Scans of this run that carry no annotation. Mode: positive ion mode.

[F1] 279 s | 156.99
m/z 72.9377 / 3; 74.9381 / 30; 78.9976 / 13; 92.9485 / 10; 97.0080 / 23; 106.9923 / 67; 113.9638 / 2; 114.9660 / 2; 115.9643 / 100; 116.9727 / 2; 125.0026 / 73; 126.9557 / 3; 133.9746 / 18; 142.0778 / 2.

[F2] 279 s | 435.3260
m/z 81.0703 / 54; 93.0702 / 53; 95.0859 / 95; 105.0703 / 44; 107.0858 / 84; 109.1014 / 66; 119.0857 / 96; 121.1013 / 96; 133.1011 / 100; 135.0804 / 65; 135.1168 / 45; 137.0960 / 67; 145.1012 / 66; 147.1168 / 65; 149.0959 / 81; 157.1010 / 51; 159.1167 / 81; 161.1323 / 53; 163.1481 / 40; 171.1168 / 51; 173.1323 / 73; 185.1322 / 46; 187.1477 / 47; 189.1274 / 40; 199.1478 / 43; 201.1640 / 35; 213.1640 / 38; 435.3263 / 91.

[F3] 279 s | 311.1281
m/z 98.0967 / 10; 121.0649 / 100; 122.0685 / 3; 202.0776 / 3; 209.1168 / 6; 218.0726 / 8; 232.0606 / 3; 233.0960 / 60; 234.0995 / 6.

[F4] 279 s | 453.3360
m/z 81.0703 / 47; 93.0702 / 24; 95.0859 / 65; 105.0702 / 28; 107.0857 / 60; 109.1014 / 63; 119.0857 / 50; 121.1014 / 72; 123.1170 / 30; 133.1011 / 73; 135.0806 / 30; 135.1168 / 36; 137.0960 / 100; 145.1011 / 41; 147.1167 / 48; 149.0960 / 46; 149.1322 / 25; 151.1118 / 27; 157.1011 / 30; 159.1167 / 52; 161.1322 / 39; 171.1164 / 29; 173.1322 / 41; 185.1322 / 34; 187.1481 / 29; 199.1477 / 31; 201.1639 / 26; 213.1631 / 24.

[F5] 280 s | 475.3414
m/z 81.0704 / 45; 85.0653 / 83; 95.0858 / 70; 107.0858 / 50; 109.1014 / 76; 113.0961 / 37; 119.0854 / 37; 121.1013 / 58; 123.1170 / 100; 133.1013 / 35; 135.1169 / 51; 137.1324 / 84; 145.1010 / 45; 147.1168 / 61; 149.1324 / 89; 159.1169 / 45; 161.1322 / 47; 173.1324 / 36; 175.1479 / 38; 187.1480 / 33; 203.1428 / 52; 217.1586 / 34; 353.2832 / 41; 355.2991 / 34; 371.2928 / 32; 379.2990 / 56; 397.3100 / 42; 415.3205 / 89.

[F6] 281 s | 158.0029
m/z 55.9351 / 12; 63.9317 / 3; 74.9381 / 10; 76.9335 / 4; 78.9975 / 20; 88.9690 / 2; 90.9480 / 3; 92.9484 / 3; 97.0079 / 33; 102.0916 / 5; 106.9922 / 100; 107.9506 / 2; 115.9643 / 25; 117.9597 / 12; 125.0026 / 100; 128.9508 / 16; 130.0079 / 3; 133.9746 / 4; 135.9453 / 8; 135.9699 / 2; 146.9611 / 4; 153.9556 / 2; 158.0030 / 2.

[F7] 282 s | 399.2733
m/z 57.0705 / 22; 67.0550 / 8; 69.0704 / 21; 71.0860 / 24; 81.0703 / 20; 85.1020 / 11; 93.0700 / 14; 95.0858 / 100; 101.0601 / 18; 105.0702 / 16; 107.0856 / 30; 109.1014 / 26; 111.0445 / 16; 119.0856 / 27; 121.1013 / 24; 123.1172 / 7; 133.1018 / 25; 135.0808 / 7; 145.1009 / 34; 147.1166 / 31; 149.0962 / 7; 149.1326 / 21; 159.1171 / 27; 163.1481 / 8; 173.1325 / 49; 187.1483 / 18; 201.1641 / 15; 257.2263 / 21.

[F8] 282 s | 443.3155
m/z 69.0705 / 27; 81.0705 / 52; 85.0653 / 67; 93.0704 / 30; 95.0859 / 71; 107.0858 / 77; 109.1014 / 62; 119.0856 / 53; 121.1013 / 96; 123.1168 / 40; 133.1012 / 73; 135.1168 / 59; 137.1325 / 64; 145.1012 / 48; 147.1168 / 69; 149.1324 / 41; 159.1168 / 54; 161.1322 / 48; 165.1274 / 100; 171.1162 / 47; 173.1323 / 46; 175.1484 / 29; 185.1329 / 36; 187.1479 / 37; 193.1226 / 54; 199.1481 / 35; 201.1640 / 27; 213.1628 / 35.

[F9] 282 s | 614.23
m/z 135.0443 / 4; 163.0388 / 4; 427.1382 / 12; 428.1422 / 7; 475.1735 / 3; 477.1958 / 5; 482.1553 / 8; 483.1620 / 5; 495.1649 / 11; 496.1673 / 3; 503.1692 / 24; 504.1730 / 14; 505.1856 / 19; 506.1897 / 10; 509.1810 / 7; 510.1829 / 3; 521.1803 / 19; 522.1849 / 16; 523.1887 / 5; 535.1953 / 39; 536.1996 / 25; 537.1754 / 20; 538.1781 / 13; 553.2069 / 100; 554.2100 / 59; 555.2122 / 9; 581.2001 / 8; 582.2057 / 6.

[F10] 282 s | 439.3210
m/z 63.8864 / 14; 81.0704 / 16; 85.0652 / 41; 95.0859 / 37; 107.0858 / 29; 109.1014 / 32; 119.0857 / 20; 121.1013 / 32; 123.1170 / 14; 133.1012 / 34; 135.0804 / 59; 135.1169 / 20; 137.0960 / 100; 145.1012 / 18; 147.1167 / 24; 149.0959 / 48; 151.1118 / 16; 159.1166 / 25; 161.1323 / 25; 171.1166 / 16; 173.1324 / 28; 175.1482 / 14; 185.1320 / 14; 187.1479 / 19; 199.1482 / 13; 201.1635 / 15; 203.1429 / 19; 217.1586 / 16.

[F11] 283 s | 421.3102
m/z 85.0652 / 100; 93.0702 / 38; 95.0859 / 54; 107.0857 / 50; 109.1014 / 36; 119.0857 / 44; 121.1012 / 61; 133.1011 / 100; 135.0804 / 55; 135.1168 / 32; 137.0960 / 86; 145.1011 / 50; 147.1167 / 51; 149.0959 / 91; 157.1012 / 35; 159.1168 / 66; 161.1324 / 46; 171.1165 / 38; 173.1324 / 85; 185.1324 / 46; 187.1479 / 40; 189.1275 / 52; 199.1478 / 42; 201.1272 / 51; 203.1431 / 56; 215.1427 / 56; 217.1584 / 35; 421.3089 / 82.

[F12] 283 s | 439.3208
m/z 81.0704 / 16; 85.0653 / 39; 95.0859 / 35; 107.0859 / 32; 109.1014 / 33; 119.0857 / 23; 121.1014 / 37; 123.1170 / 13; 133.1012 / 37; 135.0804 / 58; 135.1168 / 20; 137.0961 / 100; 138.0995 / 16; 145.1011 / 20; 147.1167 / 21; 149.0960 / 47; 151.1118 / 14; 159.1167 / 22; 161.1325 / 26; 171.1165 / 13; 173.1324 / 24; 175.1482 / 14; 185.1324 / 16; 187.1481 / 19; 199.1481 / 13; 201.1637 / 14; 203.1430 / 16; 217.1585 / 15.

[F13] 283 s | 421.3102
m/z 85.0653 / 100; 93.0703 / 32; 95.0860 / 54; 107.0858 / 57; 109.1014 / 36; 119.0857 / 50; 121.1013 / 68; 133.1012 / 95; 135.0804 / 46; 135.1168 / 31; 137.0961 / 89; 145.1012 / 54; 147.1169 / 54; 149.0961 / 96; 157.1012 / 37; 159.1168 / 68; 161.1324 / 43; 171.1167 / 40; 173.1325 / 75; 175.1481 / 39; 185.1325 / 41; 187.1481 / 42; 189.1274 / 55; 199.1481 / 38; 201.1274 / 42; 203.1431 / 49; 215.1432 / 41; 421.3094 / 65.

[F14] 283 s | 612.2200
m/z 135.0441 / 19; 197.0595 / 10; 425.1238 / 18; 426.1251 / 6; 427.1384 / 13; 473.1598 / 8; 475.1748 / 14; 476.1803 / 6; 480.1410 / 25; 481.1446 / 14; 482.1547 / 11; 495.1661 / 9; 501.1541 / 50; 502.1574 / 32; 503.1695 / 69; 504.1741 / 31; 505.1866 / 20; 509.1813 / 6; 519.1617 / 10; 521.1802 / 20; 533.1805 / 80; 534.1840 / 50; 535.1949 / 44; 537.1756 / 20; 551.1906 / 18; 552.1939 / 12; 553.2065 / 100; 581.2017 / 10.

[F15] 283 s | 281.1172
m/z 64.0459 / 4; 64.0498 / 3; 91.0547 / 53; 105.0336 / 4; 115.0546 / 3; 172.0519 / 3; 193.1008 / 4; 203.0855 / 100; 204.0906 / 13; 205.1010 / 12; 220.0882 / 17; 221.0952 / 7; 231.0803 / 14; 235.1116 / 20; 263.1066 / 8; 281.1186 / 3.

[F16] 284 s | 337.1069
m/z 103.0544 / 4; 131.0491 / 100; 132.0526 / 4; 135.0440 / 50; 147.0440 / 6; 149.0596 / 4; 159.0441 / 2; 161.0595 / 75; 162.0631 / 3; 163.0388 / 5; 173.0599 / 4; 175.0386 / 4; 176.0467 / 9; 177.0544 / 9; 189.0540 / 2; 203.0851 / 3; 231.0801 / 9; 259.0751 / 6; 261.0906 / 37; 262.0942 / 2; 289.0854 / 38; 290.0892 / 3; 319.0959 / 14; 337.1063 / 12.

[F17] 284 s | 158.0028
m/z 55.9352 / 11; 74.9382 / 9; 76.9335 / 4; 78.9976 / 19; 90.9480 / 2; 92.9485 / 2; 97.0080 / 29; 102.0918 / 4; 106.9923 / 98; 115.9644 / 22; 117.9598 / 12; 125.0027 / 100; 128.9509 / 14; 130.0081 / 3; 133.9747 / 4; 135.9454 / 7; 146.9615 / 4; 153.9562 / 2; 158.0029 / 2.

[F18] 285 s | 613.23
m/z 71.0498 / 9; 135.0445 / 19; 197.0601 / 10; 426.1240 / 18; 427.1367 / 14; 474.1610 / 13; 476.1785 / 13; 480.1397 / 11; 481.1437 / 33; 482.1518 / 18; 493.3301 / 9; 501.1553 / 10; 502.1581 / 85; 503.1667 / 59; 504.1740 / 74; 505.1821 / 39; 520.1644 / 5; 521.1793 / 17; 533.1790 / 9; 534.1844 / 100; 535.1925 / 83; 536.1938 / 9; 537.1736 / 18; 552.1968 / 18; 553.2066 / 76; 553.3458 / 13; 554.2062 / 5; 581.1980 / 5.

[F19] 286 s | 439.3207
m/z 81.0705 / 21; 85.0653 / 42; 93.0702 / 19; 95.0860 / 39; 105.0703 / 21; 107.0858 / 38; 109.1014 / 40; 119.0858 / 41; 121.1013 / 57; 123.1173 / 26; 133.1012 / 46; 135.0804 / 56; 135.1169 / 32; 137.0961 / 100; 145.1012 / 28; 147.1169 / 39; 149.0962 / 50; 149.1325 / 20; 159.1168 / 27; 161.1322 / 29; 171.1166 / 22; 173.1321 / 50; 175.1482 / 32; 185.1328 / 23; 187.1478 / 26; 189.1272 / 19; 199.1479 / 22; 203.1425 / 29.

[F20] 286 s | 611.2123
m/z 63.9852 / 8; 71.0497 / 4; 105.0340 / 5; 135.0440 / 14; 197.0598 / 11; 425.1221 / 21; 455.1483 / 2; 471.1418 / 2; 473.1591 / 11; 475.1773 / 12; 479.1319 / 4; 480.1411 / 32; 481.1446 / 3; 483.1435 / 7; 491.1672 / 3; 501.1541 / 82; 502.1575 / 11; 503.1705 / 71; 504.1747 / 8; 519.1661 / 8; 533.1802 / 100; 534.1840 / 13; 551.1902 / 21; 552.1919 / 3.

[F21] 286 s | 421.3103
m/z 85.0654 / 61; 93.0703 / 41; 95.0859 / 72; 107.0859 / 61; 109.1015 / 51; 119.0855 / 54; 121.1013 / 54; 133.1014 / 100; 135.0806 / 48; 135.1168 / 33; 137.0961 / 74; 145.1015 / 58; 147.1167 / 55; 149.0960 / 68; 157.1014 / 31; 159.1166 / 62; 161.1323 / 50; 171.1169 / 38; 173.1321 / 62; 185.1320 / 46; 187.1485 / 48; 189.1278 / 32; 199.1481 / 42; 201.1275 / 44; 201.1635 / 34; 203.1427 / 46; 215.1430 / 47; 421.3089 / 67.

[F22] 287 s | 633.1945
m/z 99.9527 / 2; 114.0912 / 3; 123.1166 / 3; 146.9184 / 3; 341.1696 / 3; 364.1785 / 3; 401.1920 / 12; 512.3423 / 5; 572.3625 / 5; 573.3726 / 3; 633.1933 / 100.

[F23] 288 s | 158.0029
m/z 55.9351 / 11; 74.9381 / 10; 76.9335 / 4; 78.9975 / 17; 90.9481 / 2; 92.9485 / 3; 97.0079 / 32; 102.0916 / 4; 106.9922 / 87; 107.9508 / 2; 115.9642 / 25; 117.9596 / 12; 125.0026 / 100; 128.9507 / 12; 130.0080 / 2; 133.9745 / 4; 135.9453 / 6; 146.9612 / 4; 148.0185 / 2; 153.9559 / 3; 158.0026 / 2.

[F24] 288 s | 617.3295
m/z 59.0808 / 4; 161.0575 / 8; 165.0524 / 8; 167.9553 / 3; 188.1193 / 4; 219.0992 / 5; 243.1718 / 6; 247.0933 / 25; 271.1668 / 26; 287.1596 / 4; 315.1565 / 6; 325.1776 / 26; 329.1722 / 20; 339.2267 / 5; 341.1704 / 5; 343.1906 / 7; 359.1831 / 5; 364.2588 / 4; 383.2197 / 6; 385.1983 / 100; 386.2032 / 8; 407.2206 / 7; 421.2697 / 4; 425.2303 / 8; 481.2875 / 4; 485.2518 / 8; 551.2906 / 4.

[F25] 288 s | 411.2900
m/z 81.0703 / 41; 93.0703 / 43; 95.0859 / 57; 97.0653 / 31; 105.0701 / 30; 107.0858 / 97; 109.1014 / 62; 119.0857 / 48; 121.1013 / 60; 133.1011 / 100; 135.0804 / 27; 135.1168 / 44; 141.0699 / 37; 143.0855 / 31; 145.1009 / 39; 147.1168 / 64; 151.1115 / 37; 157.1010 / 42; 159.0806 / 29; 159.1168 / 58; 161.1322 / 29; 171.1165 / 34; 173.1325 / 30; 175.1113 / 28; 199.1479 / 32; 215.1429 / 28; 217.1585 / 33; 229.1585 / 36.

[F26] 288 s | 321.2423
m/z 67.0548 / 9; 69.0705 / 14; 81.0703 / 19; 83.0860 / 9; 93.0702 / 18; 95.0859 / 100; 97.1015 / 9; 105.0701 / 18; 107.0858 / 23; 109.1013 / 16; 119.0856 / 19; 121.1012 / 17; 131.0855 / 20; 133.1013 / 15; 135.1168 / 16; 137.0963 / 9; 145.1010 / 30; 147.1164 / 13; 149.1319 / 9; 157.1008 / 9; 159.1168 / 17; 161.1320 / 9; 163.1118 / 8; 173.1324 / 27; 187.1478 / 8; 243.2106 / 9; 251.1633 / 7; 303.2313 / 11.

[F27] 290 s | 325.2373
m/z 55.0549 / 27; 57.0706 / 43; 67.0549 / 49; 69.0705 / 73; 71.0861 / 28; 81.0704 / 95; 83.0861 / 90; 85.1017 / 17; 93.0703 / 34; 95.0860 / 100; 97.0652 / 29; 97.1016 / 53; 107.0859 / 40; 109.1015 / 75; 111.0807 / 28; 111.1171 / 19; 121.1014 / 70; 123.1170 / 44; 125.0962 / 23; 133.1012 / 14; 135.1169 / 65; 139.1118 / 29; 149.1325 / 56; 153.1274 / 21; 163.1481 / 18; 205.1952 / 38; 223.2055 / 17; 325.2380 / 21.

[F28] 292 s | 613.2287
m/z 163.0389 / 3; 427.1391 / 9; 475.1740 / 4; 482.1570 / 6; 485.1579 / 3; 493.3297 / 4; 495.1648 / 11; 503.1701 / 19; 505.1870 / 13; 509.1816 / 7; 519.1667 / 3; 521.1819 / 20; 522.1882 / 9; 535.1965 / 36; 536.1957 / 3; 537.1760 / 20; 538.1761 / 4; 553.2074 / 100; 553.3448 / 3; 554.2117 / 14; 581.2017 / 9.

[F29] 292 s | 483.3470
m/z 85.0653 / 33; 95.0860 / 40; 105.0702 / 30; 107.0860 / 35; 113.0966 / 31; 119.0858 / 52; 121.1013 / 42; 133.1012 / 67; 135.0806 / 56; 135.1167 / 33; 145.1013 / 52; 147.1169 / 89; 149.1327 / 51; 159.1169 / 100; 161.1321 / 62; 163.1120 / 36; 163.1484 / 41; 173.1323 / 56; 175.1117 / 30; 175.1479 / 40; 187.1480 / 36; 191.1431 / 55; 199.1481 / 35; 201.1633 / 39; 203.1433 / 75; 205.1587 / 69; 217.1589 / 65; 405.3133 / 30.

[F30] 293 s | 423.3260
m/z 85.0653 / 33; 95.0860 / 60; 105.0702 / 30; 107.0860 / 58; 109.1014 / 49; 119.0857 / 53; 121.1015 / 63; 131.0857 / 27; 133.1013 / 100; 135.0805 / 27; 135.1170 / 44; 145.1012 / 98; 147.1169 / 72; 149.1325 / 33; 157.1011 / 35; 159.1169 / 93; 161.1324 / 64; 163.1481 / 28; 171.1167 / 30; 173.1324 / 51; 175.1482 / 49; 185.1326 / 35; 187.1482 / 56; 199.1480 / 30; 201.1639 / 43; 203.1431 / 51; 217.1588 / 40; 405.3155 / 28.

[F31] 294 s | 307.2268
m/z 57.0705 / 7; 64.0429 / 15; 69.0705 / 15; 81.0704 / 18; 83.0861 / 9; 93.0702 / 12; 95.0859 / 100; 105.0702 / 10; 107.0857 / 15; 109.1014 / 17; 119.0859 / 15; 121.1013 / 47; 123.1169 / 9; 131.0856 / 11; 133.1012 / 10; 135.1169 / 18; 145.1011 / 11; 147.1168 / 16; 149.1325 / 32; 159.1167 / 15; 161.1323 / 12; 173.1325 / 37; 187.1480 / 13; 219.2110 / 13; 233.2264 / 9; 237.1485 / 14; 243.2109 / 29; 261.2209 / 15.

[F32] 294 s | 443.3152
m/z 55.0549 / 26; 67.0549 / 47; 69.0704 / 32; 79.0548 / 26; 81.0704 / 98; 83.0860 / 31; 93.0703 / 59; 95.0859 / 90; 105.0701 / 39; 107.0858 / 72; 109.1014 / 72; 119.0856 / 51; 121.1014 / 100; 123.1171 / 39; 125.0965 / 27; 133.1012 / 86; 135.1169 / 73; 137.0963 / 35; 145.1013 / 39; 147.1168 / 48; 149.1325 / 40; 159.1170 / 45; 161.1323 / 49; 173.1327 / 48; 175.1481 / 43; 191.1428 / 67; 267.2107 / 31; 313.2160 / 39.

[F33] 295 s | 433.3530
m/z 57.0706 / 30; 67.0549 / 37; 69.0706 / 43; 71.0862 / 26; 81.0704 / 84; 83.0497 / 26; 83.0861 / 38; 93.0703 / 49; 95.0859 / 100; 105.0701 / 35; 107.0859 / 71; 109.1015 / 58; 119.0858 / 47; 121.1013 / 90; 123.1172 / 28; 131.0858 / 31; 133.1012 / 52; 135.0808 / 32; 135.1166 / 44; 137.0962 / 28; 145.1005 / 35; 147.1168 / 32; 149.0963 / 63; 149.1324 / 27; 159.1171 / 42; 161.1327 / 27; 173.1326 / 37; 185.1328 / 26.

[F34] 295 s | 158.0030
m/z 55.9351 / 10; 72.0450 / 7; 74.9381 / 11; 76.9335 / 5; 78.9976 / 18; 90.9481 / 2; 92.9485 / 4; 97.0080 / 29; 102.0916 / 5; 106.9923 / 98; 115.9643 / 29; 117.9597 / 15; 125.0027 / 100; 128.9509 / 13; 130.0078 / 2; 133.9747 / 5; 135.9454 / 6; 135.9700 / 2; 146.9614 / 4; 148.0186 / 2; 153.9557 / 2.

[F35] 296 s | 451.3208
m/z 81.0704 / 28; 83.0497 / 22; 93.0705 / 24; 95.0860 / 56; 105.0701 / 23; 107.0858 / 48; 109.1015 / 47; 119.0857 / 47; 121.1014 / 54; 133.1013 / 68; 135.0804 / 100; 135.1168 / 31; 137.0962 / 89; 145.1014 / 29; 147.1168 / 38; 149.0960 / 68; 151.1116 / 23; 157.1010 / 28; 159.1168 / 39; 161.0961 / 22; 161.1329 / 33; 171.1166 / 29; 173.1326 / 40; 175.1116 / 23; 185.1324 / 23; 187.1482 / 26; 189.1275 / 29; 199.1480 / 23.

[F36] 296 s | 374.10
m/z 254.2477 / 16; 255.2513 / 3; 309.0393 / 100; 310.0426 / 31; 327.0497 / 3; 341.0656 / 10; 342.0691 / 4.

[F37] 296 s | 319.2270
m/z 81.0704 / 66; 95.0859 / 83; 105.0700 / 34; 107.0859 / 55; 109.1015 / 54; 119.0859 / 33; 121.1013 / 41; 123.0809 / 30; 131.0856 / 45; 133.1012 / 42; 135.1170 / 36; 145.1009 / 38; 147.1168 / 33; 149.1326 / 60; 151.1121 / 24; 157.1012 / 26; 159.1169 / 45; 161.1328 / 28; 173.1328 / 38; 185.1325 / 33; 199.1480 / 42; 215.1796 / 28; 231.2108 / 44; 255.2107 / 100; 265.1951 / 46; 273.2211 / 31; 283.2057 / 75; 301.2156 / 43.

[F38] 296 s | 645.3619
m/z 81.0707 / 6; 83.0110 / 3; 107.0470 / 15; 149.0577 / 9; 161.0571 / 4; 166.0604 / 34; 233.1149 / 37; 245.1145 / 11; 247.1306 / 4; 301.1775 / 9; 305.1370 / 17; 309.1830 / 15; 311.1967 / 3; 315.1925 / 22; 327.1931 / 3; 369.2031 / 51; 370.2068 / 7; 371.2200 / 19; 387.2151 / 3; 393.2402 / 15; 403.2103 / 3; 429.2249 / 100; 430.2284 / 11; 453.2592 / 28; 491.3115 / 3; 513.2826 / 29; 535.3068 / 4; 595.3299 / 3.

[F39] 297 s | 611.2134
m/z 64.0678 / 5; 64.0716 / 4; 135.0442 / 3; 197.0596 / 4; 425.1231 / 10; 465.1528 / 3; 473.1579 / 5; 480.1416 / 6; 493.1498 / 15; 501.1544 / 23; 502.1594 / 4; 503.1718 / 17; 507.1648 / 12; 519.1655 / 20; 520.1730 / 13; 533.1807 / 27; 534.1830 / 5; 535.1599 / 17; 551.1913 / 100; 552.1952 / 16; 579.1875 / 8.

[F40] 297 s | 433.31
m/z 67.0549 / 34; 69.0705 / 46; 71.0861 / 27; 81.0704 / 64; 93.0703 / 58; 95.0860 / 100; 105.0703 / 34; 107.0858 / 61; 109.1014 / 40; 119.0856 / 47; 121.1014 / 85; 131.0858 / 26; 133.1011 / 73; 135.0807 / 39; 135.1169 / 44; 137.0961 / 44; 145.1014 / 44; 147.1167 / 44; 149.0962 / 80; 159.1172 / 43; 161.1327 / 31; 171.1170 / 38; 173.1323 / 39; 185.1327 / 41; 187.1488 / 33; 197.1332 / 33; 199.1476 / 34; 433.3113 / 49.

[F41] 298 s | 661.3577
m/z 107.0471 / 5; 149.0573 / 5; 161.0578 / 4; 166.0601 / 18; 233.1147 / 18; 247.1307 / 4; 305.1363 / 5; 309.1833 / 11; 315.1940 / 9; 369.2037 / 45; 370.2082 / 4; 403.2095 / 2; 429.2249 / 100; 430.2291 / 12; 497.2502 / 2.

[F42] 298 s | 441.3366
m/z 63.9070 / 19; 81.0704 / 23; 93.0702 / 18; 95.0859 / 50; 99.0808 / 17; 105.0702 / 19; 107.0859 / 50; 109.1014 / 48; 119.0857 / 31; 121.1014 / 43; 123.1170 / 21; 133.1013 / 100; 135.1169 / 29; 145.1010 / 27; 147.1169 / 34; 149.1323 / 20; 159.1168 / 31; 161.1325 / 49; 163.1481 / 18; 173.1326 / 23; 175.1481 / 21; 185.1325 / 23; 187.1483 / 28; 189.1636 / 18; 199.1477 / 16; 201.1638 / 24; 205.1586 / 22; 215.1792 / 22.

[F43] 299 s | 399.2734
m/z 55.0550 / 12; 57.0705 / 10; 67.0549 / 59; 69.0704 / 22; 71.0861 / 10; 79.0548 / 16; 81.0704 / 90; 83.0860 / 19; 91.0547 / 14; 93.0703 / 36; 95.0859 / 100; 97.1015 / 13; 105.0701 / 16; 107.0859 / 32; 109.1015 / 50; 119.0855 / 20; 121.1013 / 41; 123.1170 / 20; 131.0856 / 10; 133.1011 / 22; 135.1169 / 33; 145.1015 / 15; 147.1163 / 21; 149.1324 / 20; 159.1168 / 16; 161.1325 / 22; 173.1322 / 14; 261.2215 / 16.

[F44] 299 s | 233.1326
m/z 91.0547 / 100; 92.0579 / 5; 105.0703 / 6; 117.0701 / 6; 129.0700 / 53; 130.0732 / 3; 155.0855 / 15; 167.0856 / 3; 191.0856 / 3; 205.1011 / 7; 233.1328 / 16.

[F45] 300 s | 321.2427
m/z 55.0549 / 18; 67.0548 / 66; 69.0705 / 44; 79.0546 / 33; 81.0703 / 100; 83.0860 / 24; 91.0547 / 21; 93.0702 / 63; 95.0859 / 98; 97.0650 / 29; 105.0702 / 23; 107.0858 / 56; 109.1012 / 39; 111.0807 / 20; 119.0857 / 40; 121.1013 / 68; 131.0855 / 30; 133.1014 / 36; 135.0804 / 23; 135.1168 / 48; 145.1010 / 32; 147.1169 / 32; 149.1322 / 27; 159.1168 / 33; 161.1323 / 30; 173.1326 / 25; 243.2112 / 21; 261.2214 / 41.

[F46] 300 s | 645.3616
m/z 83.0108 / 4; 93.0702 / 9; 107.0471 / 25; 149.0573 / 17; 166.0600 / 26; 173.0936 / 4; 233.1144 / 32; 245.1150 / 15; 247.1310 / 13; 305.1354 / 17; 309.1826 / 27; 311.1985 / 4; 313.1763 / 4; 315.1935 / 22; 327.1909 / 4; 369.2037 / 100; 370.2074 / 11; 371.2203 / 11; 373.1970 / 9; 387.2137 / 7; 393.2367 / 14; 403.2095 / 3; 429.2245 / 94; 430.2272 / 12; 453.2606 / 34; 491.3162 / 3; 513.2833 / 39; 535.3015 / 7.

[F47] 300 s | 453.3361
m/z 69.0705 / 30; 81.0704 / 56; 93.0703 / 51; 95.0859 / 83; 105.0699 / 34; 107.0858 / 78; 109.1014 / 80; 119.0856 / 54; 121.1013 / 100; 123.1173 / 26; 133.1012 / 81; 135.0806 / 40; 135.1167 / 51; 137.0961 / 71; 145.1012 / 47; 147.1168 / 59; 149.0960 / 45; 149.1325 / 29; 157.1016 / 32; 159.1172 / 45; 161.1327 / 55; 171.1169 / 27; 173.1322 / 48; 175.1485 / 42; 185.1328 / 31; 187.1483 / 43; 199.1487 / 29; 201.1635 / 33.

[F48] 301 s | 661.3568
m/z 64.0932 / 8; 64.0970 / 7; 107.0470 / 10; 149.0573 / 7; 161.0572 / 6; 166.0602 / 19; 208.0707 / 4; 227.1396 / 2; 233.1149 / 13; 247.1299 / 2; 301.1783 / 2; 305.1357 / 8; 309.1820 / 17; 315.1929 / 12; 369.1570 / 2; 369.2036 / 67; 370.2068 / 8; 429.2251 / 100; 430.2274 / 11; 469.2548 / 2.

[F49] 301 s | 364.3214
m/z 57.0706 / 3; 70.0657 / 2; 86.0606 / 3; 88.0762 / 7; 91.0547 / 100; 92.0581 / 3; 102.0917 / 5; 118.0866 / 5; 212.2374 / 2; 242.2477 / 13; 254.2481 / 3; 256.2634 / 53; 257.2665 / 4; 272.2584 / 34; 273.2621 / 2; 364.3210 / 27.

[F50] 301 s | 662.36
m/z 83.0109 / 5; 107.0472 / 14; 149.0572 / 10; 161.0571 / 8; 166.0602 / 22; 173.0940 / 6; 227.1408 / 5; 233.1149 / 18; 234.1181 / 4; 245.1150 / 3; 247.1297 / 5; 259.1299 / 3; 305.1364 / 8; 309.1824 / 25; 310.1865 / 8; 315.1924 / 16; 316.1969 / 6; 327.1929 / 4; 369.2036 / 75; 370.2071 / 34; 387.2186 / 3; 429.2246 / 100; 430.2282 / 47; 431.2303 / 4; 451.2429 / 4.

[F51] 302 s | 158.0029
m/z 55.9351 / 9; 74.9381 / 11; 76.9335 / 5; 78.9975 / 18; 90.9481 / 2; 92.9485 / 3; 97.0080 / 31; 102.0917 / 5; 106.9922 / 92; 115.9643 / 31; 117.9597 / 15; 125.0026 / 100; 128.9508 / 11; 133.9747 / 5; 135.9454 / 5; 135.9700 / 3; 146.9613 / 3; 158.0029 / 2.

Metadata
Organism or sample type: Euphorbiaceae
Mass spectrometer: Q-Exactive Plus
Preparation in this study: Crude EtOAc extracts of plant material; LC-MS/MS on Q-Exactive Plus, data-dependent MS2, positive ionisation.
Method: Q-Exactive Plus, ddMS2, positive mode
Setting: New Caledonia
Material: plant crude extract
Extract: ethyl acetate
Title: New Caledonian Euphorbiaceae part2
